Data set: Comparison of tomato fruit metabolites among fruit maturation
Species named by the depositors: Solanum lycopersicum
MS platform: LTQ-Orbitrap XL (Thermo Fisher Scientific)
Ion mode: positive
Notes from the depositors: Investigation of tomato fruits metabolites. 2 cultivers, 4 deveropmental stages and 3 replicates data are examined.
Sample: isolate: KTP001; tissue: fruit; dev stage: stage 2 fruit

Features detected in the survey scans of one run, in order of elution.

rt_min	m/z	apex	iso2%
12.65	170.118	5.3e4	-
12.65	578.600	4.1e4	-
12.65	675.319	4.1e4	-
12.65	363.165	3.9e4	-
12.68	503.224	6.9e4	-
12.68	188.128	5.8e4	-
12.68	149.023	4.9e4	-
12.68	578.283	4.1e4	-
12.68	352.160	3.7e4	-
12.71	337.176	9.3e4	-
12.71	486.197	4.4e4	-
12.71	543.155	3.3e4	-
12.74	199.196	6.4e4	-
12.74	235.185	5.0e4	-
12.74	327.017	4.7e4	-
12.74	295.102	4.1e4	-
12.74	578.479	3.8e4	-
12.74	462.233	3.5e4	-
12.74	578.512	3.3e4	-
12.74	285.133	3.2e4	-
12.77	391.196	4.3e4	-
12.80	540.229	3.3e4	-
12.84	578.575	3.7e4	-
12.84	702.297	3.4e4	-
12.87	548.234	3.6e4	-
12.87	235.175	3.2e4	-
12.90	361.089	3.8e4	-
12.90	207.138	3.1e4	-
12.93	578.193	3.4e4	-
12.96	172.133	8.4e4	-
12.96	282.097	5.1e4	-
12.99	207.102	1.2e5	-
12.99	475.211	5.4e4	-
12.99	225.112	4.4e4	-
13.02	387.165	4.3e4	-
13.05	327.062	5.3e4	-
13.08	290.196	9.7e4	-
13.08	452.249	7.9e4	-
13.08	578.184	4.1e4	-
13.08	578.205	3.2e4	-
13.08	357.118	3.2e4	-
13.08	235.176	3.2e4	-
13.08	486.197	3.1e4	-
13.11	264.147	1.5e5	-
13.11	489.197	4.3e4	-
13.11	223.133	3.7e4	-
13.15	693.235	1.3e5	-
13.15	412.218	8.1e4	-
13.15	506.223	7.0e4	-
13.15	199.192	5.6e4	-
13.15	578.117	3.5e4	-
13.18	578.160	3.3e4	-
13.21	364.197	3.1e4	-
13.24	306.191	5.0e4	-
13.24	577.910	3.9e4	-
13.27	474.176	9.7e4	-
13.27	492.186	5.7e4	-
13.30	327.076	4.8e4	-
13.33	368.155	8.7e4	-
13.33	199.189	5.8e4	-
13.33	235.177	5.6e4	-
13.33	432.280	5.3e4	-
13.33	235.184	4.6e4	-
13.33	199.187	4.3e4	-
13.33	635.266	4.2e4	-
13.33	443.297	4.1e4	-
13.37	578.191	4.5e4	-
13.37	327.066	3.9e4	-
13.43	153.127	7.6e4	-
13.43	437.202	4.9e4	-
13.46	258.170	2.4e5	-
13.46	321.192	2.2e5	-
13.46	420.223	1.9e5	-
13.46	459.216	5.8e4	-
13.46	419.191	4.5e4	-
13.49	232.191	2.3e5	-
13.49	240.159	1.5e5	-
13.49	578.176	3.1e4	-
13.52	327.082	5.9e4	-
13.52	285.158	4.7e4	-
13.55	330.134	3.6e4	-
13.58	595.166	4.5e4	-
13.61	327.059	5.4e4	-
13.61	578.320	4.8e4	-
13.61	578.300	3.3e4	-
13.64	368.155	6.6e4	-
13.64	627.156	5.6e4	-
13.64	147.044	4.0e4	-
13.68	339.107	7.3e4	-
13.71	235.177	4.4e4	-
13.74	578.027	3.9e4	-
13.80	578.126	4.1e4	-
13.80	578.139	3.4e4	-
13.86	327.052	3.9e4	-
13.89	235.177	4.4e4	-
13.89	353.166	3.1e4	-
13.93	153.127	1.7e5	-
13.93	333.191	9.2e4	-
13.96	135.117	2.0e5	-
13.96	315.180	5.4e4	-
13.96	350.217	5.3e4	-
13.96	473.202	4.9e4	-
13.96	578.042	4.1e4	-
13.96	297.170	3.9e4	-
13.99	374.145	2.4e5	-
13.99	225.148	1.5e5	-
13.99	207.138	7.9e4	-
13.99	107.086	7.0e4	-
13.99	578.112	4.5e4	-
13.99	404.228	4.2e4	-
13.99	578.065	3.9e4	-
13.99	378.249	3.4e4	-
14.08	615.241	4.2e4	-
14.11	225.112	8.6e4	-
14.11	207.102	6.0e4	-
14.11	285.158	4.3e4	-
14.15	243.123	1.8e5	-
14.15	430.255	8.0e4	-
14.15	445.134	3.9e4	-
14.15	335.184	3.6e4	-
14.15	669.361	3.1e4	-
14.18	177.055	1.9e5	-
14.18	556.204	3.8e4	-
14.18	294.191	3.4e4	-
14.21	199.189	6.0e4	-
14.24	327.031	4.9e4	-
14.27	582.276	3.9e4	-
14.31	682.255	2.2e5	-
14.31	473.202	6.5e4	-
14.31	199.186	6.2e4	-
14.31	700.281	5.6e4	-
14.31	490.228	5.4e4	-
14.31	189.127	4.3e4	-
14.31	578.262	3.5e4	-
14.31	455.191	3.5e4	-
14.34	327.024	4.6e4	-
14.34	578.137	3.7e4	-
14.37	235.185	5.1e4	-
14.37	578.169	3.6e4	-
14.40	438.176	3.4e4	-
14.40	578.055	3.2e4	-
14.43	629.257	6.6e4	-
14.43	327.042	5.1e4	-
14.46	578.155	4.9e4	-
14.46	231.123	3.2e4	-
14.50	302.233	4.3e4	-
14.53	578.278	4.1e4	-
14.56	479.202	6.5e4	-
14.56	476.306	5.3e4	-
14.56	550.213	5.0e4	-
14.56	578.069	3.7e4	-
14.59	327.032	5.5e4	-
14.65	190.054	3.4e4	-
14.70	336.155	5.9e4	-
14.70	313.079	5.6e4	-
14.70	247.108	3.8e4	-
14.70	345.017	3.6e4	-
14.70	188.071	3.4e4	-
14.73	245.092	2.5e5	-
14.73	308.124	1.4e5	-
14.73	581.188	8.9e4	-
14.73	130.065	6.9e4	-
14.73	292.095	4.4e4	-
14.73	361.061	4.3e4	-
14.73	185.539	3.4e4	-
14.76	482.260	3.5e4	-
14.76	291.090	3.4e4	-
14.76	327.046	3.4e4	-
14.76	193.525	3.3e4	-
14.79	338.196	3.4e4	-
14.85	369.118	1.1e5	-
14.85	177.055	1.0e5	-
14.91	163.133	1.8e5	-
14.91	181.086	9.6e4	-
14.91	163.075	7.3e4	-
14.91	343.139	6.9e4	-
14.91	235.176	5.4e4	-
14.91	107.070	3.3e4	-
14.94	378.176	2.0e5	-
14.94	437.180	1.2e5	-
14.94	249.060	8.4e4	-
14.94	465.281	8.3e4	-
14.94	296.197	6.5e4	-
14.94	518.259	6.3e4	-
14.94	495.184	6.3e4	-
14.94	303.090	5.0e4	-
14.94	123.117	4.9e4	-
14.94	527.121	4.7e4	-
14.94	415.160	3.7e4	-
14.94	147.117	3.7e4	-
14.94	578.249	3.5e4	-
14.94	165.091	3.2e4	-
14.97	199.187	6.4e4	-
14.97	419.170	6.3e4	-
14.97	578.425	4.6e4	-
15.00	475.211	3.8e4	-
15.04	327.053	5.2e4	-
15.07	399.140	5.9e4	-
15.07	199.189	5.8e4	-
15.10	327.058	4.7e4	-
